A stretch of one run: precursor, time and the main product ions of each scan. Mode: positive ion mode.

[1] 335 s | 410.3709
137.057;99 / 139.115;103 / 183.101;99 / 189.111;95 / 199.162;99 / 200.985;95 / 228.134;95 / 231.210;107 / 249.223;119 / 275.168;95 / 277.071;95 / 309.186;99 / 351.254;1000 / 352.045;99 / 352.256;308 / 376.280;111 / 377.279;99 / 408.320;134

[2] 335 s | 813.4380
95.083;471 / 129.072;543 / 133.098;371 / 141.071;471 / 183.116;443 / 195.116;586 / 197.134;386 / 199.147;500 / 265.252;371 / 337.111;414 / 428.249;371 / 453.233;386 / 488.393;1000 / 489.399;529 / 513.251;429 / 518.221;371 / 570.308;443 / 720.329;386

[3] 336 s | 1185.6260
181.099;506 / 193.100;388 / 235.145;470 / 339.198;365 / 443.252;376 / 705.316;459 / 765.361;459 / 885.393;494 / 886.391;835 / 946.404;576 / 1005.428;741 / 1006.444;518 / 1065.437;788 / 1066.455;424 / 1067.454;470 / 1125.486;1000 / 1181.540;353 / 1182.551;506

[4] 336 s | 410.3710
97.098;55 / 107.086;72 / 136.081;57 / 145.092;55 / 147.117;55 / 193.191;76 / 210.057;57 / 225.147;63 / 231.210;70 / 246.249;61 / 249.219;81 / 268.977;59 / 279.226;68 / 351.173;63 / 351.252;1000 / 352.252;155 / 359.217;55 / 375.250;96

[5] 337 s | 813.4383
107.085;1000 / 112.046;605 / 131.090;737 / 133.103;710 / 135.082;605 / 156.091;605 / 163.078;710 / 167.083;710 / 196.122;605 / 197.103;658 / 212.134;658 / 282.281;658 / 290.098;684 / 400.469;710 / 425.714;710 / 488.384;948 / 505.313;658 / 666.000;710

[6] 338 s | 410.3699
109.101;87 / 149.053;67 / 151.143;67 / 180.880;76 / 200.138;65 / 207.208;65 / 231.214;146 / 249.220;171 / 252.080;67 / 267.024;79 / 267.232;118 / 308.200;81 / 351.253;1000 / 352.259;489 / 353.258;104 / 359.259;73 / 375.264;107 / 406.159;67

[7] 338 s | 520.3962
91.055;314 / 104.106;741 / 105.033;584 / 117.089;416 / 124.999;652 / 126.001;281 / 131.085;292 / 149.024;449 / 163.073;1000 / 184.074;887 / 221.122;382 / 323.148;371 / 328.975;281 / 365.137;303 / 377.235;303 / 406.171;303 / 417.200;292 / 427.307;292

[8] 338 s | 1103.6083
99.043;301 / 141.070;337 / 141.087;313 / 155.066;1000 / 263.142;422 / 341.192;301 / 434.204;362 / 457.079;325 / 483.305;301 / 942.807;313 / 1043.483;325 / 1082.494;374 / 1098.482;398 / 1099.447;362 / 1099.547;410 / 1100.465;470 / 1100.532;747 / 1101.434;482

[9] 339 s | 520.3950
91.052;267 / 105.037;238 / 106.034;238 / 124.998;657 / 127.110;248 / 157.116;257 / 163.075;1000 / 184.071;552 / 185.077;400 / 210.115;238 / 221.120;505 / 239.141;238 / 311.196;343 / 315.179;257 / 337.268;381 / 436.347;238 / 484.338;257 / 517.292;238

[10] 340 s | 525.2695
106.039;694 / 109.063;722 / 135.085;667 / 137.980;694 / 158.126;1000 / 209.158;945 / 233.184;694 / 237.199;722 / 267.177;750 / 274.200;667 / 277.098;833 / 351.205;806 / 381.243;667 / 403.166;916 / 404.986;667 / 465.268;694 / 471.360;750 / 489.365;945

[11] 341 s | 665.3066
133.099;65 / 143.104;60 / 185.154;51 / 198.000;54 / 211.105;58 / 213.123;54 / 215.020;78 / 245.068;54 / 337.103;757 / 338.108;286 / 351.119;1000 / 352.126;458 / 353.089;60 / 353.130;109 / 385.174;62 / 474.140;54 / 528.281;56 / 663.397;62

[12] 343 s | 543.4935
109.101;35 / 119.097;38 / 157.122;85 / 183.183;37 / 213.108;43 / 270.028;37 / 271.091;34 / 272.221;1000 / 273.224;133 / 305.165;34 / 337.105;122 / 361.656;38 / 367.209;32 / 369.185;37 / 383.143;32 / 407.234;35 / 424.452;40 / 469.330;32

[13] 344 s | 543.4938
109.101;63 / 158.105;82 / 189.825;69 / 195.016;61 / 197.078;61 / 223.097;84 / 272.222;1000 / 273.223;251 / 287.031;61 / 304.072;71 / 337.107;274 / 365.158;66 / 365.223;87 / 451.490;61 / 473.305;69 / 480.485;74 / 529.335;61 / 541.393;111

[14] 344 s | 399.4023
109.105;24 / 199.020;23 / 209.122;25 / 236.089;22 / 238.227;22 / 287.014;25 / 296.295;1000 / 297.298;214 / 298.299;48 / 328.171;34 / 339.254;185 / 340.252;30 / 344.237;25 / 346.188;23 / 347.164;25 / 377.208;25 / 383.291;30 / 397.249;25

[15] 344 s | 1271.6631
307.172;384 / 649.336;562 / 911.403;397 / 971.426;1000 / 972.435;384 / 975.470;384 / 1031.449;480 / 1091.475;425 / 1092.469;644 / 1151.489;836 / 1152.507;603 / 1153.467;466 / 1153.517;384 / 1211.522;1000 / 1212.519;562 / 1213.515;425 / 1267.568;562 / 1269.579;439

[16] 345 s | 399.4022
99.065;48 / 102.960;46 / 109.101;44 / 154.130;48 / 159.081;123 / 169.128;44 / 181.997;44 / 182.088;50 / 237.216;90 / 249.115;56 / 254.117;46 / 264.082;44 / 296.295;1000 / 297.298;182 / 339.255;105 / 342.921;44 / 346.186;46 / 367.247;46

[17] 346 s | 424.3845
123.078;758 / 139.110;939 / 141.085;788 / 175.148;758 / 223.171;909 / 229.072;788 / 256.159;758 / 263.235;939 / 266.180;788 / 272.254;849 / 321.667;849 / 323.217;758 / 325.168;788 / 337.111;818 / 337.216;818 / 382.972;970 / 405.130;939 / 418.237;1000

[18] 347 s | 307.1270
105.032;124 / 123.044;99 / 125.097;127 / 135.084;136 / 153.092;152 / 163.077;291 / 164.077;93 / 165.093;285 / 171.102;139 / 179.107;96 / 207.163;96 / 245.194;186 / 263.201;263 / 265.104;93 / 289.183;115 / 291.195;1000 / 292.199;207 / 305.149;99

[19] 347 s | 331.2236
105.033;307 / 106.036;32 / 114.025;32 / 135.118;34 / 149.059;1000 / 150.063;147 / 151.065;43 / 153.090;32 / 167.104;33 / 175.830;37 / 248.096;33 / 272.215;37 / 305.898;34 / 307.151;32 / 307.221;32 / 308.250;34 / 313.149;33 / 329.237;32

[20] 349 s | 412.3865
127.076;579 / 130.075;632 / 149.131;553 / 185.140;711 / 189.026;658 / 189.130;553 / 235.219;553 / 243.201;553 / 271.163;579 / 292.161;605 / 312.274;553 / 329.192;632 / 336.702;763 / 354.272;1000 / 363.716;579 / 371.209;579 / 372.271;658 / 395.255;632

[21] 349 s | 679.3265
131.083;35 / 137.061;37 / 163.076;37 / 206.134;39 / 243.102;41 / 261.221;37 / 333.172;37 / 337.103;632 / 337.197;59 / 338.110;251 / 339.108;44 / 365.136;1000 / 366.141;305 / 367.147;55 / 469.227;52 / 487.230;42 / 641.328;37 / 677.434;41

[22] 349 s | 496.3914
104.106;253 / 116.061;133 / 135.113;146 / 151.090;146 / 177.135;158 / 183.101;152 / 184.072;1000 / 241.144;158 / 260.977;139 / 293.201;152 / 339.180;139 / 343.827;146 / 352.661;165 / 427.230;139 / 453.114;152 / 454.164;146 / 461.284;146 / 479.328;202

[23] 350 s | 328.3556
105.030;42 / 107.087;46 / 117.056;44 / 121.103;51 / 142.971;39 / 149.060;247 / 161.134;46 / 228.005;40 / 245.124;40 / 267.251;44 / 274.186;53 / 280.299;112 / 281.305;67 / 293.280;77 / 310.308;1000 / 311.229;40 / 311.316;210 / 312.312;68

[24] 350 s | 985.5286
91.054;1000 / 117.068;394 / 129.067;623 / 131.086;492 / 143.082;443 / 167.088;557 / 169.102;673 / 206.105;394 / 223.153;394 / 303.210;639 / 303.285;459 / 365.131;656 / 385.212;475 / 505.259;639 / 565.275;426 / 609.097;410 / 633.212;410 / 643.323;459

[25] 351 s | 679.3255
103.052;36 / 107.083;32 / 137.129;34 / 163.077;32 / 279.203;34 / 285.101;34 / 337.104;584 / 338.106;73 / 338.213;37 / 339.108;42 / 365.136;1000 / 366.140;220 / 367.142;42 / 398.701;38 / 399.738;38 / 449.333;33 / 609.052;37 / 677.401;49

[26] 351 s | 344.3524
97.012;78 / 105.001;74 / 105.033;753 / 116.061;88 / 117.066;115 / 147.108;68 / 153.093;74 / 163.075;1000 / 164.079;213 / 165.080;68 / 179.141;74 / 220.128;105 / 229.994;71 / 235.109;68 / 245.239;78 / 257.060;91 / 280.913;71 / 311.213;68

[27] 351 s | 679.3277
91.052;36 / 120.092;37 / 126.092;43 / 129.991;37 / 213.132;37 / 312.034;34 / 333.219;34 / 336.930;36 / 337.104;826 / 338.109;182 / 353.090;34 / 365.136;1000 / 366.136;223 / 405.262;34 / 533.168;36 / 540.215;43 / 548.756;62 / 679.327;36

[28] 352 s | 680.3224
121.099;31 / 133.082;29 / 159.119;29 / 195.035;37 / 209.110;29 / 218.115;28 / 259.108;28 / 322.874;29 / 335.220;39 / 337.104;832 / 338.107;195 / 339.108;71 / 365.136;1000 / 366.140;380 / 367.138;65 / 483.314;29 / 503.853;29 / 549.175;29

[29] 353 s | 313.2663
105.033;302 / 106.089;69 / 125.058;61 / 137.094;75 / 149.059;1000 / 150.062;172 / 168.092;72 / 191.145;61 / 193.154;105 / 207.031;61 / 212.908;69 / 248.021;64 / 250.004;66 / 255.227;125 / 263.114;61 / 279.229;94 / 281.140;78 / 293.188;75

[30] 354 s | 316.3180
105.033;361 / 106.035;86 / 106.085;466 / 107.087;51 / 149.059;1000 / 150.064;135 / 162.087;49 / 163.070;58 / 167.071;51 / 193.176;51 / 237.217;49 / 255.228;168 / 256.231;71 / 298.269;111 / 301.222;49 / 309.661;55 / 314.233;80 / 314.289;53

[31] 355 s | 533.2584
105.034;229 / 106.037;21 / 163.075;118 / 164.079;24 / 179.000;25 / 197.011;26 / 215.023;23 / 362.128;1000 / 363.131;166 / 381.098;35 / 399.115;75 / 503.137;293 / 504.140;111 / 505.140;29 / 521.150;27 / 531.368;38

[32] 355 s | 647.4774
75.948;526 / 97.010;614 / 106.075;579 / 107.087;930 / 109.101;755 / 117.066;526 / 121.102;579 / 135.081;649 / 135.117;614 / 145.061;667 / 201.167;614 / 305.132;491 / 337.105;1000 / 366.137;491 / 451.358;562 / 554.374;509 / 630.389;877 / 645.396;632

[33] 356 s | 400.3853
105.032;133 / 107.087;139 / 119.084;115 / 129.063;133 / 155.112;152 / 223.997;133 / 225.162;158 / 239.239;164 / 297.220;121 / 311.189;115 / 318.239;139 / 341.269;1000 / 342.266;127 / 365.204;133 / 370.167;121 / 382.373;133 / 398.318;303 / 398.356;164

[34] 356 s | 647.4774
107.089;121 / 108.088;89 / 121.101;89 / 139.061;104 / 149.059;96 / 175.087;100 / 209.076;100 / 261.137;100 / 337.105;1000 / 338.110;221 / 365.130;107 / 398.257;150 / 419.677;93 / 441.709;104 / 473.867;96 / 491.769;104 / 644.292;93 / 645.408;114

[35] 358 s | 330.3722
105.033;321 / 109.098;34 / 116.907;45 / 129.038;43 / 141.160;43 / 149.025;111 / 149.060;1000 / 177.090;45 / 194.114;43 / 249.225;54 / 251.238;48 / 273.183;57 / 291.854;50 / 294.311;48 / 301.301;48 / 312.200;61 / 312.327;226 / 313.327;70

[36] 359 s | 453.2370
121.063;350 / 129.058;383 / 133.085;350 / 145.001;366 / 146.088;366 / 192.117;450 / 199.118;400 / 233.186;366 / 242.046;450 / 284.149;366 / 295.074;1000 / 296.065;483 / 362.121;467 / 400.279;366 / 428.097;417 / 444.664;400 / 446.284;417 / 451.258;366

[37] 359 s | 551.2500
91.061;33 / 105.033;420 / 106.038;35 / 149.059;1000 / 150.062;83 / 193.085;337 / 194.088;87 / 195.090;33 / 227.163;31 / 291.128;32 / 341.099;108 / 342.105;32 / 391.666;36 / 401.661;40 / 409.204;32 / 499.378;35 / 519.287;36 / 519.793;33

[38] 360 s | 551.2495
105.033;414 / 133.099;92 / 149.059;1000 / 150.064;265 / 158.115;108 / 163.083;112 / 193.085;976 / 194.093;165 / 284.806;112 / 308.061;96 / 337.102;129 / 338.100;145 / 341.101;112 / 351.138;141 / 381.705;104 / 385.119;100 / 474.284;108 / 533.322;100

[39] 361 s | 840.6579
123.958;575 / 134.091;575 / 139.052;550 / 149.131;950 / 150.072;550 / 163.078;550 / 179.098;650 / 227.145;650 / 233.191;1000 / 235.134;600 / 257.245;550 / 278.218;625 / 495.332;575 / 498.321;675 / 586.292;575 / 671.776;700 / 779.484;575 / 823.534;650

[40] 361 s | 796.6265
107.090;460 / 121.062;1000 / 133.089;460 / 135.081;800 / 150.060;500 / 178.131;460 / 223.124;540 / 233.187;920 / 249.219;480 / 311.835;440 / 365.144;460 / 416.210;440 / 421.329;460 / 473.392;460 / 525.234;500 / 714.621;460 / 779.511;800 / 780.524;860

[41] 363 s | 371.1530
105.034;1000 / 106.035;156 / 150.985;55 / 163.074;926 / 164.081;148 / 181.025;65 / 191.003;79 / 206.971;51 / 207.017;53 / 237.005;75 / 262.989;105 / 293.036;111 / 297.039;57 / 309.098;55 / 310.095;97 / 338.148;71 / 350.164;55 / 369.111;151

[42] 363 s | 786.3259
101.951;76 / 105.033;316 / 153.068;70 / 160.988;116 / 161.095;68 / 163.075;289 / 197.015;122 / 215.022;122 / 219.030;124 / 293.205;68 / 340.071;159 / 399.109;76 / 444.096;1000 / 445.100;313 / 446.099;84 / 462.106;976 / 463.107;162 / 694.331;76

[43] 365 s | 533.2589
105.034;98 / 163.075;103 / 362.128;1000 / 363.130;122 / 364.123;21 / 381.100;57 / 399.111;77 / 400.115;26 / 503.138;109 / 504.142;38 / 521.147;29

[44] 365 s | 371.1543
105.033;884 / 131.081;79 / 163.074;1000 / 193.011;79 / 211.168;79 / 216.990;86 / 224.998;86 / 291.193;86 / 293.036;168 / 295.032;89 / 301.208;86 / 309.094;140 / 310.100;164 / 312.091;92 / 317.049;147 / 353.268;202 / 354.272;154 / 368.142;96

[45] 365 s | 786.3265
105.033;166 / 106.035;178 / 160.991;76 / 163.079;88 / 179.002;83 / 181.105;61 / 197.019;78 / 198.015;66 / 331.798;63 / 340.071;127 / 365.139;73 / 399.113;139 / 444.096;1000 / 445.098;361 / 446.100;90 / 462.106;717 / 463.112;224 / 464.112;122

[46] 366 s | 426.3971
105.028;380 / 123.118;338 / 135.076;338 / 144.059;324 / 147.079;296 / 149.141;296 / 163.073;451 / 166.093;296 / 215.026;338 / 237.058;282 / 237.184;282 / 290.247;423 / 304.048;380 / 365.124;296 / 367.273;1000 / 368.294;296 / 369.239;310 / 369.965;366

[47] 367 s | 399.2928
98.981;60 / 101.096;78 / 105.033;99 / 143.012;89 / 155.030;50 / 163.076;337 / 175.145;60 / 187.039;62 / 199.074;1000 / 200.079;57 / 241.196;46 / 271.140;67 / 272.149;50 / 299.162;713 / 301.165;50 / 325.183;46 / 355.235;46 / 397.278;48

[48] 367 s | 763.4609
105.034;30 / 146.979;68 / 221.053;75 / 236.016;22 / 321.143;76 / 322.151;25 / 365.135;131 / 366.135;25 / 399.110;27 / 418.084;22 / 419.079;28 / 421.233;1000 / 422.234;245 / 423.095;27 / 423.235;22 / 427.101;65 / 436.100;38 / 437.082;45

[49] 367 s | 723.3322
381.110;1000 / 382.113;281 / 383.110;150 / 384.111;25

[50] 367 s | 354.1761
99.093;300 / 105.034;887 / 151.110;237 / 163.073;662 / 182.000;250 / 240.074;250 / 248.228;288 / 269.153;262 / 280.125;262 / 285.061;250 / 286.059;250 / 293.118;1000 / 303.073;300 / 325.082;300 / 326.155;275 / 352.165;225

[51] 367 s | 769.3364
105.034;137 / 160.992;77 / 163.074;115 / 175.130;57 / 179.000;103 / 197.007;81 / 215.023;111 / 305.065;71 / 399.106;59 / 421.224;59 / 427.106;1000 / 428.112;263 / 429.105;59 / 430.108;59 / 431.093;81 / 431.120;71 / 445.116;244 / 446.113;103

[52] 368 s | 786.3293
105.032;369 / 106.037;77 / 160.992;204 / 161.016;74 / 163.075;176 / 180.001;69 / 197.011;229 / 215.025;113 / 227.121;69 / 320.051;74 / 322.061;80 / 340.073;165 / 343.142;69 / 444.096;832 / 445.097;270 / 462.108;1000 / 463.109;223 / 464.117;121

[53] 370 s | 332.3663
105.033;223 / 106.034;30 / 149.059;1000 / 150.063;125 / 172.046;37 / 209.154;35 / 217.901;33 / 239.101;28 / 240.280;40 / 249.141;33 / 249.992;39 / 251.241;42 / 268.237;39 / 288.144;44 / 308.180;37 / 312.154;40 / 329.918;42

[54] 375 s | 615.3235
122.108;64 / 151.043;81 / 177.090;64 / 192.147;70 / 209.059;67 / 211.102;64 / 218.142;87 / 257.153;72 / 337.103;1000 / 338.106;255 / 365.142;116 / 400.860;81 / 438.355;78 / 439.364;70 / 525.311;75 / 579.433;70 / 597.442;70 / 600.327;72

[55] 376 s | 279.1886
93.033;29 / 121.028;146 / 122.032;22 / 149.024;1000 / 150.027;167 / 167.035;41 / 205.085;20

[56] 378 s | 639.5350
157.121;321 / 157.164;72 / 176.141;94 / 211.027;76 / 215.163;91 / 219.135;82 / 229.172;85 / 243.130;76 / 254.136;85 / 291.220;88 / 329.134;72 / 337.107;123 / 339.253;76 / 365.136;1000 / 366.137;192 / 377.201;76 / 453.198;85 / 623.256;76

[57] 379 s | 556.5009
115.113;223 / 157.124;130 / 173.154;1000 / 174.159;108 / 177.111;108 / 231.195;471 / 232.194;212 / 233.172;144 / 251.181;155 / 261.109;126 / 289.239;334 / 292.215;108 / 347.280;122 / 371.241;162 / 415.232;302 / 539.418;522 / 540.422;187 / 541.338;327

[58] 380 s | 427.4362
116.083;98 / 142.976;77 / 153.127;101 / 175.027;80 / 177.053;80 / 204.189;73 / 227.136;98 / 235.210;80 / 245.153;77 / 269.173;80 / 292.232;91 / 324.325;1000 / 325.329;286 / 358.879;73 / 387.253;80 / 404.275;77 / 409.332;73 / 425.275;115

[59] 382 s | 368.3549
106.086;587 / 107.085;44 / 135.118;97 / 227.133;109 / 246.955;48 / 301.108;46 / 307.263;116 / 307.311;55 / 316.935;48 / 317.286;53 / 324.337;46 / 325.336;53 / 331.042;48 / 344.100;42 / 345.213;51 / 346.172;53 / 350.307;55 / 366.138;1000

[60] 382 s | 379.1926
110.068;893 / 126.054;786 / 141.127;822 / 178.099;822 / 179.098;786 / 192.881;857 / 195.124;750 / 213.158;679 / 227.202;714 / 250.080;679 / 258.247;822 / 285.031;822 / 311.189;893 / 315.087;1000 / 346.294;786 / 361.210;714 / 361.278;714 / 363.227;714

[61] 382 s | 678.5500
121.066;62 / 135.111;21 / 185.138;24 / 188.117;21 / 191.189;28 / 300.180;29 / 316.132;31 / 335.262;27 / 337.102;505 / 338.109;160 / 339.105;34 / 364.710;23 / 365.136;1000 / 366.140;188 / 367.137;41 / 498.228;22 / 661.454;63 / 662.463;26

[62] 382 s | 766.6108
117.079;205 / 121.064;189 / 147.083;181 / 150.060;339 / 164.128;181 / 209.128;220 / 219.179;205 / 279.147;181 / 335.258;252 / 449.245;197 / 586.812;197 / 636.288;181 / 656.940;181 / 685.376;205 / 730.595;220 / 742.666;181 / 749.497;1000 / 762.826;260

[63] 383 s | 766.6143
103.056;575 / 121.064;575 / 159.119;600 / 211.136;650 / 215.084;575 / 235.127;575 / 298.155;650 / 335.258;600 / 365.135;575 / 415.249;625 / 423.269;625 / 424.329;675 / 433.284;900 / 749.508;900 / 750.515;950 / 751.518;750 / 764.453;1000 / 764.533;850

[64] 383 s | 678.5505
91.054;31 / 150.065;30 / 177.113;56 / 221.146;39 / 247.202;78 / 291.230;47 / 292.234;37 / 337.105;526 / 338.107;122 / 348.685;30 / 354.792;30 / 365.135;1000 / 366.140;244 / 367.147;47 / 379.141;32 / 398.233;36 / 661.457;58 / 662.455;82

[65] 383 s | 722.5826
103.051;180 / 159.119;165 / 175.095;180 / 185.124;173 / 231.193;194 / 332.157;187 / 335.256;295 / 365.133;525 / 379.149;1000 / 380.152;467 / 467.346;173 / 532.379;173 / 572.704;180 / 641.392;187 / 661.447;165 / 705.478;360 / 706.471;403 / 707.476;230

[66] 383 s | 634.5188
133.086;233 / 179.138;176 / 210.121;151 / 221.141;484 / 233.068;157 / 247.211;208 / 279.228;164 / 319.119;157 / 336.275;157 / 337.104;1000 / 338.102;182 / 354.250;189 / 549.162;164 / 608.376;157 / 617.428;535 / 618.424;201 / 619.445;220 / 631.897;157

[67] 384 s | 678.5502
121.069;37 / 133.085;22 / 177.111;30 / 221.135;32 / 247.205;35 / 289.254;29 / 291.237;33 / 337.105;471 / 338.108;155 / 339.115;28 / 353.188;22 / 365.136;1000 / 366.139;220 / 367.146;39 / 597.328;21 / 661.446;115 / 662.455;50 / 663.471;22

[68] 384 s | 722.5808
121.061;368 / 133.087;347 / 134.091;263 / 177.121;421 / 282.165;263 / 351.166;316 / 361.282;295 / 365.136;600 / 366.137;610 / 379.157;726 / 380.154;368 / 391.206;316 / 397.290;263 / 405.287;274 / 419.203;284 / 705.475;1000 / 706.492;495 / 719.463;274

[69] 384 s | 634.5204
121.063;224 / 124.996;138 / 133.082;321 / 135.076;117 / 177.110;122 / 265.161;194 / 266.177;133 / 303.188;153 / 317.252;148 / 335.256;230 / 337.105;571 / 338.103;168 / 437.345;122 / 590.179;128 / 615.380;148 / 617.422;1000 / 618.421;434 / 619.429;270

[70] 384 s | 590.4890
121.106;232 / 132.977;133 / 133.084;221 / 134.087;171 / 154.093;138 / 177.108;343 / 233.196;127 / 237.159;127 / 276.136;133 / 279.111;144 / 291.226;210 / 335.257;243 / 339.909;127 / 353.203;127 / 448.254;171 / 528.465;144 / 573.401;1000 / 574.404;392

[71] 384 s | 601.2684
105.036;339 / 106.036;215 / 149.061;331 / 189.103;198 / 200.991;240 / 221.138;223 / 282.202;198 / 284.930;198 / 320.748;223 / 344.163;198 / 365.134;1000 / 438.027;215 / 453.207;207 / 502.813;314 / 505.273;215 / 570.385;190 / 584.037;190 / 599.392;215

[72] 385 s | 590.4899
121.065;226 / 133.086;329 / 175.095;126 / 176.096;103 / 177.109;216 / 221.139;100 / 255.163;100 / 279.155;100 / 291.231;87 / 309.188;116 / 337.096;87 / 379.284;192 / 447.248;205 / 448.259;95 / 555.377;103 / 573.397;1000 / 574.403;268 / 575.412;158

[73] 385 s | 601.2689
149.062;231 / 164.080;242 / 206.117;275 / 221.135;264 / 309.193;396 / 311.210;242 / 331.176;330 / 365.136;1000 / 366.138;550 / 367.247;242 / 425.071;275 / 465.238;253 / 502.830;242 / 503.728;308 / 528.044;286 / 576.737;242 / 583.424;330 / 594.411;319

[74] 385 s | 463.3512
113.129;200 / 133.088;365 / 156.937;235 / 175.136;226 / 186.137;261 / 187.066;200 / 218.203;217 / 221.142;226 / 253.205;209 / 257.204;200 / 263.178;209 / 276.126;226 / 279.230;226 / 363.314;356 / 364.308;296 / 365.352;243 / 385.293;1000 / 394.323;217

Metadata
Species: Homo sapiens
Mass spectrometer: maXis
Material: skin swab
Project: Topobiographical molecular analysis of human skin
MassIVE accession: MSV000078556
